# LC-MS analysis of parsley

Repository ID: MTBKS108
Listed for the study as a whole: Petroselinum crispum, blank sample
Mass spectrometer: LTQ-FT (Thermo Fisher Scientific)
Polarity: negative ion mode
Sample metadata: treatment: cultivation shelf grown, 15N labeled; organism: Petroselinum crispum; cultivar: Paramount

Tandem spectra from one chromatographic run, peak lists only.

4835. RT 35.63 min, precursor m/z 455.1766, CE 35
<mzs>161.1047 162.9804 175.1474 233.1273 235.2129 281.0217 293.0313 341.1603 395.8796 397.2879 411.2569 438.3047 439.3891</mzs>
<intensities>24 999 20 101 23 38 145 23 29 25 262 36 38</intensities>

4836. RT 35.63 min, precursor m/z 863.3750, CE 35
<mzs>294.1173 402.4736 426.2865 465.3145 483.4437 484.2474 522.3571 547.6799 702.2555 716.1470 726.5252 733.9677 766.4102 777.7711 778.4359 784.3138 804.1782 819.6502 820.5552 829.3159 845.4345 846.5616</mzs>
<intensities>175 215 124 226 320 205 292 203 174 539 326 206 124 526 999 141 226 621 743 537 323 125</intensities>

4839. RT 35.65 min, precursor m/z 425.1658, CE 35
<mzs>379.2211</mzs>
<intensities>999</intensities>

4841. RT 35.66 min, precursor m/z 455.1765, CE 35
<mzs>161.1214 162.9708 205.0361 212.9297 281.1239 293.2383 325.2232 411.4283 413.1958 439.2575</mzs>
<intensities>41 999 61 21 21 63 105 22 29 35</intensities>

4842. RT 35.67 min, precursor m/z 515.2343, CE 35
<mzs>190.9695 245.1814 263.2946 308.2895 323.2585 337.1335 341.3148 350.9716 352.9714 395.3511 398.7816 427.4808 440.9614 452.1468 455.3492 469.2712 471.1575 477.5709 479.2942 485.3618 487.0012 495.2283</mzs>
<intensities>67 86 142 68 215 66 68 66 54 112 157 127 207 125 273 999 573 62 257 127 71 62</intensities>

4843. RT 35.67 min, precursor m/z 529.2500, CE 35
<mzs>275.0436 283.0240 305.1222 318.8833 329.1877 335.3533 365.2261 383.1633 397.2291 409.2125 425.3188 437.3893 439.1016 453.4851 465.2321 469.0344 483.3178 484.5046 485.5815 493.1924 500.9432 511.3273</mzs>
<intensities>79 71 160 116 49 66 121 61 112 66 51 159 72 73 88 67 402 214 77 96 51 999</intensities>

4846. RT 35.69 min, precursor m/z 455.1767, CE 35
<mzs>161.0897 162.9762 205.1333 325.2268 411.3125</mzs>
<intensities>22 229 28 24 999</intensities>

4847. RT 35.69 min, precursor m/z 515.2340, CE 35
<mzs>172.1561 190.8331 235.2605 246.9124 311.2294 323.0649 327.3033 339.2944 353.4390 357.2641 366.9802 399.1407 401.0068 407.3384 423.1807 435.2395 441.2424 469.2440 471.0804 473.4719 479.3039 497.2609</mzs>
<intensities>243 263 93 106 205 695 188 90 99 127 102 65 222 105 127 90 321 871 459 121 999 154</intensities>

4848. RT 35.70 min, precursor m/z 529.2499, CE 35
<mzs>203.0661 220.8254 247.2811 301.3264 363.1420 366.9401 383.2729 397.1605 407.2286 409.1768 432.0203 433.2053 441.2009 445.3008 449.3038 453.3616 467.1942 481.3408 483.1844 485.0842 493.3494 511.3198</mzs>
<intensities>63 83 53 57 55 55 64 170 79 98 54 101 340 71 99 104 94 105 710 266 193 999</intensities>

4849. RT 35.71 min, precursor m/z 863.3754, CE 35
<mzs>347.0336 365.2168 405.2026 424.9807 498.2996 535.5744 536.3584 537.1767 537.9529 547.2026 560.9246 588.6860 602.1785 654.3920 718.4979 726.4052 778.2324 820.4206 830.4892 842.3569 845.5895 846.5544</mzs>
<intensities>95 188 167 121 185 235 130 104 717 145 110 98 125 305 102 137 999 500 189 142 615 646</intensities>

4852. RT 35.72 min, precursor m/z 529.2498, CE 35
<mzs>175.1537 263.1005 274.9682 283.1345 285.0342 289.1909 319.0521 323.0131 348.8224 367.4516 377.3664 397.4438 407.4947 411.3025 438.9306 443.0286 467.2559 483.4329 485.2632 493.4276 501.2516 511.2778</mzs>
<intensities>102 116 225 88 165 151 103 143 124 176 220 89 108 102 104 223 96 999 445 110 253 970</intensities>

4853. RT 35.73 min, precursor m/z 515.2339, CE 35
<mzs>191.1755 246.9055 279.1991 295.2632 317.0135 323.0283 382.9691 387.4258 399.2697 411.1132 425.8941 427.3832 437.0621 451.3732 453.3670 455.0866 467.1169 469.3160 471.2415 479.3738 485.0816 497.2311</mzs>
<intensities>579 142 240 307 146 505 108 202 341 199 169 241 115 133 139 502 152 255 769 999 287 379</intensities>

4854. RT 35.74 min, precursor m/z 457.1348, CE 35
<mzs>161.0565 162.9712 205.0741 293.2479 325.2695 411.1974</mzs>
<intensities>36 592 74 23 77 999</intensities>

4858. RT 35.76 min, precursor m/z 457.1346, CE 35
<mzs>161.1116 163.0020 205.0094 281.1151 293.2194 307.1415 325.2105 411.2513 413.2146</mzs>
<intensities>38 999 130 42 26 25 159 863 27</intensities>

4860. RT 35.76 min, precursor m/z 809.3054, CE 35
<mzs>325.1603 351.3104 483.3281 647.2335</mzs>
<intensities>200 57 999 53</intensities>

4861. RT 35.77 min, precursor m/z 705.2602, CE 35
<mzs>325.0705 339.1578 376.1292 377.4515 379.2172 457.2008 499.3206 517.5217 541.2634 543.1307 661.1459</mzs>
<intensities>999 21 45 58 206 26 23 21 33 54 29</intensities>

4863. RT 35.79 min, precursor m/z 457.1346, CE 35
<mzs>161.0362 163.0645 205.0740 281.1627 307.1727 325.2167 411.2822 413.4088 439.4300</mzs>
<intensities>53 999 161 34 32 90 491 24 22</intensities>

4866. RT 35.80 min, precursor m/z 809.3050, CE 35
<mzs>325.1291 351.2587 483.2878 791.3021</mzs>
<intensities>173 57 999 22</intensities>

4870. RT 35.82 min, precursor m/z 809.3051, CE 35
<mzs>325.1556 351.2312 481.3330 482.2540 483.3469</mzs>
<intensities>196 65 24 21 999</intensities>

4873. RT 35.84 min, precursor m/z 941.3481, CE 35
<mzs>445.3628 455.3937 457.1853 482.6831 483.4080 484.4476 615.2092 854.6613 896.4306 923.4064</mzs>
<intensities>32 25 280 58 999 43 50 26 27 34</intensities>

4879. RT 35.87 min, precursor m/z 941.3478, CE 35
<mzs>457.1947 483.3129 507.3109 615.3621 632.0564 808.6146 892.6525 897.4676 923.4243</mzs>
<intensities>219 999 21 53 23 21 34 24 77</intensities>

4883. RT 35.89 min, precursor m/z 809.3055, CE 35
<mzs>325.1107 351.2771 352.3484 483.3434 484.4539 766.3077</mzs>
<intensities>201 56 23 999 194 31</intensities>

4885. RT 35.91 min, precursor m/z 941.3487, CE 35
<mzs>456.6702 457.3233 481.2977 483.3498 615.4462 803.1631 855.4645 918.6311</mzs>
<intensities>48 100 36 999 115 44 20 25</intensities>

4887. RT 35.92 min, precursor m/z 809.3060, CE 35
<mzs>325.1501 326.2421 351.3373 483.3426 484.3152</mzs>
<intensities>237 31 50 999 327</intensities>

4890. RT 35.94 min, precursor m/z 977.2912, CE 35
<mzs>367.0258 415.2247 463.4117 469.3905 493.2032 519.2039 536.0231 538.4398 615.5588 651.3812 667.4016 790.4930 846.9710 889.7672 890.6395 891.4362 896.9557 933.4416 944.5840 946.7505 955.2498 959.5474</mzs>
<intensities>217 316 337 345 362 999 245 265 360 330 322 933 317 272 303 205 539 306 273 912 447 705</intensities>

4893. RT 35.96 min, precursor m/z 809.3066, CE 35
<mzs>325.1088 351.3575 483.4106 484.3823</mzs>
<intensities>181 34 999 54</intensities>

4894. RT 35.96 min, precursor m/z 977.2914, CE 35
<mzs>276.8994 483.2928 554.2826 631.2958 651.2517 657.1939 685.5618 738.7212 767.3134 771.3354 777.3925 795.4700 801.2783 841.2010 845.0729 860.5953 915.2497 917.3791 932.5336 933.5538 958.7424 959.5289</mzs>
<intensities>110 227 103 116 196 116 129 135 124 333 251 119 185 185 229 113 220 116 503 319 999 502</intensities>

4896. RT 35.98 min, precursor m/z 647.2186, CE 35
<mzs>353.2875 399.2095 457.4431 475.2932 551.5518 629.4374</mzs>
<intensities>999 62 123 58 89 198</intensities>

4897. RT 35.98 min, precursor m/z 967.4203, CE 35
<mzs>457.3759 481.2087 483.2811 484.2876 507.0463 508.4392 509.5016 639.1469 640.5286 659.2577 821.6760 949.3172</mzs>
<intensities>20 51 999 35 76 86 30 45 29 20 21 30</intensities>

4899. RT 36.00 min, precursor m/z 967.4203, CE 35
<mzs>457.2069 458.2750 481.0824 483.3246 484.5624 507.4967 508.3967 509.3345 640.2643 641.2039 743.5020 802.7155 903.5392 949.4105</mzs>
<intensities>41 31 34 999 28 87 84 28 53 22 31 33 33 52</intensities>

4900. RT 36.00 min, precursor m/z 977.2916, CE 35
<mzs>285.0944 357.2569 426.0192 481.4670 493.3991 511.3959 519.6293 557.5444 587.3939 633.2637 651.0449 661.5464 707.3952 711.4985 751.1765 771.1668 816.5207 861.3923 869.3216 889.4734 891.6210 933.2365</mzs>
<intensities>241 342 274 673 706 210 368 516 422 299 999 877 215 228 201 311 821 333 278 327 426 797</intensities>

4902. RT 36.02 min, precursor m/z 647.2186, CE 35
<mzs>353.2543 413.0931 439.2822 469.2414 471.5599 475.1776 575.4679 585.6329 603.3420 628.6793 629.5433</mzs>
<intensities>510 477 126 224 91 166 399 309 999 481 260</intensities>

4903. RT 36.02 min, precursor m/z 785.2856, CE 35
<mzs>325.1752 457.2279 458.3243 459.3223</mzs>
<intensities>999 36 37 398</intensities>

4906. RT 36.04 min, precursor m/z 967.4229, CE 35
<mzs>457.1798 481.1982 482.3524 483.3158 507.3932 508.5156 639.2523 640.3036 641.4305 644.4069 948.7672</mzs>
<intensities>23 42 46 999 91 68 55 50 29 21 32</intensities>

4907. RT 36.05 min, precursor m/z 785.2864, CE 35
<mzs>325.1065 457.3157 458.3984 459.3475 741.3186 766.2147</mzs>
<intensities>999 30 29 447 28 23</intensities>

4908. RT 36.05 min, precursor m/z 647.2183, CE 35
<mzs>353.2743 457.3691 462.9737 475.4186 507.1242 525.5475 603.4890</mzs>
<intensities>999 319 898 416 474 431 444</intensities>

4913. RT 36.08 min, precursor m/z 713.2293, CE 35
<mzs>340.9630 387.2639 456.0576 507.0852 527.3460 535.0573 536.4902 537.3722 549.2259 555.5270 562.5239 606.7675 607.5224 609.6102 625.2761 665.5430 669.1870 683.0227 694.3221 695.2643</mzs>
<intensities>168 999 61 113 111 72 61 155 246 119 97 90 143 57 59 53 136 28 125 99</intensities>

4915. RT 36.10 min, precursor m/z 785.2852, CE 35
<mzs>325.0648 457.2208 458.2213 459.3078 740.4337 741.3172</mzs>
<intensities>999 45 107 504 30 41</intensities>

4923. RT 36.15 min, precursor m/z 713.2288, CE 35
<mzs>325.0859 387.1422</mzs>
<intensities>156 999</intensities>

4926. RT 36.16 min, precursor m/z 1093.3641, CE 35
<mzs>431.4259 483.3917 663.4172 841.4335 847.5580 864.3994 923.9639 971.0209 1073.2762 1075.3928</mzs>
<intensities>370 432 331 549 618 999 541 689 875 593</intensities>

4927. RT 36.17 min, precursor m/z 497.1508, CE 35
<mzs>173.1227 275.1612 335.1035 453.2705</mzs>
<intensities>47 35 173 999</intensities>

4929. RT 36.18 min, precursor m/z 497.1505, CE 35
<mzs>173.1152 275.2161 335.2477 453.2328 479.2058</mzs>
<intensities>43 25 136 999 31</intensities>

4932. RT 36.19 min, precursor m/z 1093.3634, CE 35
<mzs>482.3857 860.2179 998.2751 1048.5664 1049.2358 1075.3286</mzs>
<intensities>646 188 104 194 125 999</intensities>

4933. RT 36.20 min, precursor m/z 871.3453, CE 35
<mzs>425.1896 483.2766 487.4437 506.7066 507.4456 543.3010 544.2652 545.1243 559.4546 563.3679 612.1855 659.7433 692.6699 707.7485 719.6124 782.8191 811.2300 826.3246 827.4302 838.6299 852.4755 853.4528</mzs>
<intensities>147 999 102 174 684 218 118 186 58 60 73 77 61 245 77 59 107 92 89 61 73 116</intensities>

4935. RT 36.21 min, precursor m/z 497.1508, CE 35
<mzs>173.1123 275.0433 335.2685 453.2952</mzs>
<intensities>67 43 226 999</intensities>

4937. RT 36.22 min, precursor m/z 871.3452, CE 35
<mzs>383.4691 387.0131 426.3353 483.3868 507.3815 543.5170 544.2489 545.4637 595.3713 641.5102 673.1285 694.7506 709.4689 730.8524 738.4353 739.5705 757.6691 780.9780 827.2953 841.4221 852.7167 853.3957</mzs>
<intensities>38 63 39 999 444 167 73 47 43 78 36 36 35 70 43 85 99 67 93 80 115 89</intensities>

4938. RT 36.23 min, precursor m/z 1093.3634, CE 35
<mzs>447.2420 481.3842 709.4792 847.5405 861.1282 935.4686 943.4116 1031.6251 1072.9659 1074.6583 1075.5551</mzs>
<intensities>186 484 203 410 272 294 144 135 208 539 999</intensities>

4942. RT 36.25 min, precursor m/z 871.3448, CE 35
<mzs>325.3176 343.8404 411.2277 483.2614 484.1359 491.3353 505.3564 507.1734 521.7050 537.3719 543.2702 544.1976 545.0652 596.5391 659.1670 695.3262 709.1841 809.5091 811.4127 827.3592 849.3279 853.5126</mzs>
<intensities>32 36 45 999 38 46 65 342 29 34 49 54 119 34 38 75 96 74 33 63 40 66</intensities>

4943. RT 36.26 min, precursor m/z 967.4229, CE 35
<mzs>373.9215 466.5057 480.3596 483.4065 484.2405 498.4682 536.0786 538.3015 611.2563 616.0651 639.8943 641.3648 658.2082 762.3164 792.4143 804.4596 806.2305 888.8666 924.1647 934.2748 950.4094</mzs>
<intensities>89 68 126 999 239 134 114 229 87 113 125 46 147 58 133 28 474 51 211 66 370</intensities>

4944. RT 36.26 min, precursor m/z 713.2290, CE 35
<mzs>325.1921 387.1732 388.2646</mzs>
<intensities>93 999 92</intensities>

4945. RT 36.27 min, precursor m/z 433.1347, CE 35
<mzs>131.0524 143.1314 178.9603 183.0103 186.9514 209.0736 224.9191 259.3053 271.1588 273.0818 282.3340 293.1111 316.2457 326.3395 386.3580 387.3253 389.2489 415.2086</mzs>
<intensities>54 73 331 41 95 54 92 45 642 44 68 74 157 122 109 999 70 200</intensities>

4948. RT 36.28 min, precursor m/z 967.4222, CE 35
<mzs>351.1003 481.4437 483.2408 484.5131 485.3666 510.2463 550.1934 564.4204 580.4520 641.8063 658.2009 659.3201 660.4455 792.8454 826.8046 836.5241 846.3067 872.0509 882.7585 890.1508 902.2459</mzs>
<intensities>35 42 999 408 124 37 54 131 27 59 77 50 30 70 55 24 21 70 85 26 63</intensities>

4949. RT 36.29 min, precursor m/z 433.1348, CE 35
<mzs>179.0456 205.1333 208.9508 238.9837 241.2773 254.9090 257.2175 271.2415 293.3423 295.0671 298.2632 299.1918 300.8760 325.3646 332.9384 354.3258 359.3046 387.2911 389.1849 396.2457 415.0964</mzs>
<intensities>208 61 81 72 59 37 222 231 57 35 35 51 39 49 68 132 42 999 78 57 308</intensities>

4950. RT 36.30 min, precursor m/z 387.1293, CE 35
<mzs>113.0002 143.0059 158.9300 160.9385 163.1493 177.0663 190.9586 203.0717 254.9898 293.2026 341.2487</mzs>
<intensities>35 32 60 999 49 42 24 35 418 99 21</intensities>

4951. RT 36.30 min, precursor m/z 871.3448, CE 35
<mzs>386.1990 483.3610 484.3597 507.2917 534.2941 537.3881 545.2684 546.2385 550.3933 596.4886 659.4454 709.3265 721.6409 739.3779 740.4135 749.2579 786.4313 827.8524 828.5363 851.1500 851.7883 854.2553</mzs>
<intensities>44 999 50 164 39 73 191 171 64 45 126 62 38 44 103 94 157 62 85 39 58 134</intensities>

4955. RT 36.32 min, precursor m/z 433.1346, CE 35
<mzs>172.9850 194.7928 203.1546 227.1378 238.7777 258.9991 270.3070 271.3225 301.3157 312.9980 338.2751 376.4125 387.1510 389.3693 414.2577 415.3594</mzs>
<intensities>32 22 46 24 30 35 38 174 24 74 41 104 999 59 83 384</intensities>

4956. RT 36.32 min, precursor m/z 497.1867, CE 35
<mzs>173.1137 245.0459 275.0461 335.1946 453.2361</mzs>
<intensities>201 25 116 475 999</intensities>

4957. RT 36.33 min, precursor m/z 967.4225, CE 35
<mzs>483.2468 484.2917 924.5225</mzs>
<intensities>999 33 28</intensities>

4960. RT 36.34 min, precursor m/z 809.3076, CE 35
<mzs>293.1196 294.2688 351.2834 365.2544 383.1610 481.2703 482.2678 483.2287 487.3459 535.2884 588.2110 618.4205 646.1158 676.3896 688.1322 723.0524 746.8977 765.0367 777.1541 778.7704 790.4532 791.4332</mzs>
<intensities>336 121 132 144 145 642 210 999 133 132 214 121 174 127 158 144 243 843 237 125 185 484</intensities>

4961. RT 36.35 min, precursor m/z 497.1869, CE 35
<mzs>173.0288 245.0520 275.1715 335.2190 453.3053</mzs>
<intensities>253 67 211 680 999</intensities>

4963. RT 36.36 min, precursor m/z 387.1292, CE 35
<mzs>112.9298 143.0155 158.9088 160.9798 163.0441 177.0582 203.0083 225.0455 255.0489 267.1289 293.1318 327.0115 341.1776</mzs>
<intensities>42 30 75 999 67 31 41 56 464 26 114 24 84</intensities>

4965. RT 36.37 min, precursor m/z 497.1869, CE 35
<mzs>173.1363 245.0506 275.1222 335.1990 453.2587</mzs>
<intensities>287 68 189 865 999</intensities>

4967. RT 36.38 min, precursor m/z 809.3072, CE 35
<mzs>274.8824 311.0304 325.1229 351.0215 383.2885 451.1118 481.3043 482.3719 483.4658 487.3655 488.4568 509.1342 515.3633 627.5336 631.4633 663.5340 713.2983 721.5719 765.1285 765.7892 775.6310 791.7382</mzs>
<intensities>138 278 341 180 230 134 289 448 999 426 133 166 160 140 149 148 205 214 967 176 160 808</intensities>
